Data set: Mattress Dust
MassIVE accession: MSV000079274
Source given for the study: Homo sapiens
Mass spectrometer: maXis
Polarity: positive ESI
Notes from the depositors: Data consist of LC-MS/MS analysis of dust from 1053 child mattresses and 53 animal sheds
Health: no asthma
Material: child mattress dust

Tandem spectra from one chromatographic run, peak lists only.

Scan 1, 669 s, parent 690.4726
# | MZ | abundance
1 | 115.075 | 180
2 | 157.122 | 781
3 | 158.121 | 127
4 | 177.118 | 173
5 | 215.163 | 150
6 | 353.235 | 110
7 | 371.227 | 141
8 | 429.281 | 182
9 | 527.346 | 164
10 | 528.349 | 152
11 | 669.444 | 112
12 | 669.944 | 109
13 | 690.469 | 10000

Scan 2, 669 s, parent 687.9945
# | MZ | abundance
1 | 115.073 | 2886
2 | 157.122 | 10000
3 | 158.126 | 2637
4 | 175.133 | 3076
5 | 177.117 | 3406
6 | 206.137 | 2886
7 | 215.165 | 3022
8 | 233.171 | 1663
9 | 255.158 | 1882
10 | 273.200 | 2307
11 | 295.182 | 1854
12 | 353.228 | 1937
13 | 429.283 | 3174
14 | 469.304 | 1868
15 | 527.377 | 1663
16 | 603.408 | 2170
17 | 670.438 | 1470

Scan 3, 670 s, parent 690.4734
# | MZ | abundance
1 | 157.122 | 681
2 | 158.126 | 220
3 | 177.120 | 132
4 | 206.138 | 189
5 | 215.166 | 271
6 | 273.204 | 133
7 | 295.186 | 156
8 | 353.224 | 151
9 | 429.289 | 135
10 | 469.316 | 141
11 | 669.443 | 132
12 | 679.451 | 126
13 | 690.470 | 10000

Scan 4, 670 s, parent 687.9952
# | MZ | abundance
1 | 115.076 | 1481
2 | 117.090 | 1658
3 | 157.122 | 10000
4 | 158.124 | 1927
5 | 177.119 | 2869
6 | 206.141 | 1340
7 | 215.161 | 1853
8 | 216.175 | 1043
9 | 235.158 | 1080
10 | 295.184 | 1248
11 | 371.240 | 3091
12 | 545.365 | 1322
13 | 669.945 | 1620

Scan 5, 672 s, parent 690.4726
# | MZ | abundance
1 | 97.064 | 146
2 | 115.078 | 203
3 | 157.120 | 480
4 | 429.280 | 167
5 | 669.951 | 200
6 | 690.470 | 10000

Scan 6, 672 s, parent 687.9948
# | MZ | abundance
1 | 99.079 | 2603
2 | 115.074 | 3596
3 | 157.121 | 10000
4 | 206.136 | 2708
5 | 215.163 | 7314
6 | 273.207 | 2252
7 | 371.237 | 2583
8 | 429.279 | 3635
9 | 669.440 | 2458
10 | 669.948 | 2893

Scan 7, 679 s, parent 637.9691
# | MZ | abundance
1 | 129.091 | 9819
2 | 173.155 | 10000
3 | 231.191 | 6309

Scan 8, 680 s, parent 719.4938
# | MZ | abundance
1 | 157.123 | 352
2 | 158.131 | 336
3 | 177.116 | 580
4 | 215.160 | 567
5 | 371.245 | 523
6 | 719.490 | 10000

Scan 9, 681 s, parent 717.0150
# | MZ | abundance
1 | 115.075 | 5439
2 | 157.122 | 10000
3 | 177.122 | 3635
4 | 215.167 | 2944
5 | 429.285 | 3184

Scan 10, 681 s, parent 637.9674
# | MZ | abundance
1 | 173.154 | 10000

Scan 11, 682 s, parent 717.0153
# | MZ | abundance
1 | 115.075 | 1082
2 | 117.090 | 1203
3 | 157.123 | 10000
4 | 158.126 | 1254
5 | 175.133 | 1112
6 | 177.117 | 1699
7 | 206.139 | 1132
8 | 215.163 | 1921
9 | 233.173 | 1183
10 | 235.158 | 1153
11 | 264.174 | 1092
12 | 295.187 | 2042
13 | 371.243 | 2205
14 | 487.318 | 1092

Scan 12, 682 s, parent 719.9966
# | MZ | abundance
1 | 157.124 | 729
2 | 206.139 | 307
3 | 371.235 | 293
4 | 719.993 | 10000

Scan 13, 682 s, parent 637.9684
# | MZ | abundance
1 | 173.154 | 10000
2 | 311.293 | 8691

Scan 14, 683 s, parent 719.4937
# | MZ | abundance
1 | 115.076 | 271
2 | 157.123 | 898
3 | 177.117 | 226
4 | 206.140 | 199
5 | 215.160 | 508
6 | 233.177 | 151
7 | 273.205 | 148
8 | 295.184 | 204
9 | 371.242 | 316
10 | 429.279 | 276
11 | 469.319 | 153
12 | 719.491 | 10000

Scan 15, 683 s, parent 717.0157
# | MZ | abundance
1 | 115.075 | 1200
2 | 157.122 | 10000
3 | 158.126 | 2993
4 | 175.132 | 1943
5 | 177.121 | 1943
6 | 215.163 | 2480
7 | 273.205 | 1520
8 | 353.218 | 1428
9 | 429.278 | 2206
10 | 487.318 | 1509
11 | 585.398 | 1371
12 | 603.418 | 1315

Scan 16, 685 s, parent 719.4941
# | MZ | abundance
1 | 115.077 | 128
2 | 157.121 | 678
3 | 158.122 | 130
4 | 175.131 | 144
5 | 177.115 | 121
6 | 206.141 | 166
7 | 215.164 | 262
8 | 235.151 | 112
9 | 273.203 | 146
10 | 353.223 | 154
11 | 371.241 | 113
12 | 487.314 | 217
13 | 527.352 | 138
14 | 698.469 | 127
15 | 698.970 | 142
16 | 719.491 | 10000

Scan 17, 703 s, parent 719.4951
# | MZ | abundance
1 | 123.092 | 622
2 | 124.087 | 10000
3 | 125.088 | 793
4 | 166.097 | 1097
5 | 217.104 | 426
6 | 247.165 | 464
7 | 252.114 | 1132
8 | 261.130 | 505
9 | 368.425 | 548
10 | 494.561 | 458
11 | 502.347 | 796
12 | 502.848 | 550
13 | 524.360 | 474
14 | 585.470 | 1952

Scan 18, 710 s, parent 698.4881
# | MZ | abundance
1 | 115.111 | 789
2 | 173.152 | 404
3 | 231.194 | 616
4 | 698.483 | 10000

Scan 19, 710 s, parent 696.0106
# | MZ | abundance
1 | 173.153 | 10000
2 | 231.199 | 5669
3 | 429.275 | 3206

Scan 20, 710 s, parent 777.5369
# | MZ | abundance
1 | 157.123 | 1385
2 | 177.117 | 533
3 | 215.164 | 341
4 | 235.159 | 469
5 | 429.283 | 323
6 | 777.531 | 10000

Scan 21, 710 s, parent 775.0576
# | MZ | abundance
1 | 157.121 | 10000
2 | 177.115 | 2634
3 | 206.137 | 3635
4 | 215.161 | 3767
5 | 235.154 | 3376
6 | 273.206 | 1985
7 | 371.230 | 1985

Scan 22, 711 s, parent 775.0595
# | MZ | abundance
1 | 157.122 | 10000
2 | 158.122 | 2617
3 | 175.136 | 1772
4 | 177.117 | 2032
5 | 429.284 | 6226
6 | 699.499 | 2617

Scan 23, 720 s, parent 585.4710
# | MZ | abundance
1 | 311.293 | 176
2 | 583.456 | 576
3 | 585.470 | 10000

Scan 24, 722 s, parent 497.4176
# | MZ | abundance
1 | 250.255 | 652
2 | 298.340 | 199
3 | 311.294 | 533
4 | 494.567 | 1194
5 | 495.571 | 904
6 | 497.418 | 10000

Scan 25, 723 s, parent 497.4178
# | MZ | abundance
1 | 311.292 | 452
2 | 494.565 | 904
3 | 495.567 | 1754
4 | 497.419 | 10000

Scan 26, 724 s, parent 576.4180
# | MZ | abundance
1 | 279.076 | 3035
2 | 335.142 | 1992
3 | 336.144 | 662
4 | 363.170 | 2080
5 | 364.171 | 1056
6 | 391.199 | 1543
7 | 419.233 | 10000
8 | 420.238 | 2520
9 | 421.241 | 1334
10 | 475.296 | 1237
11 | 476.298 | 510
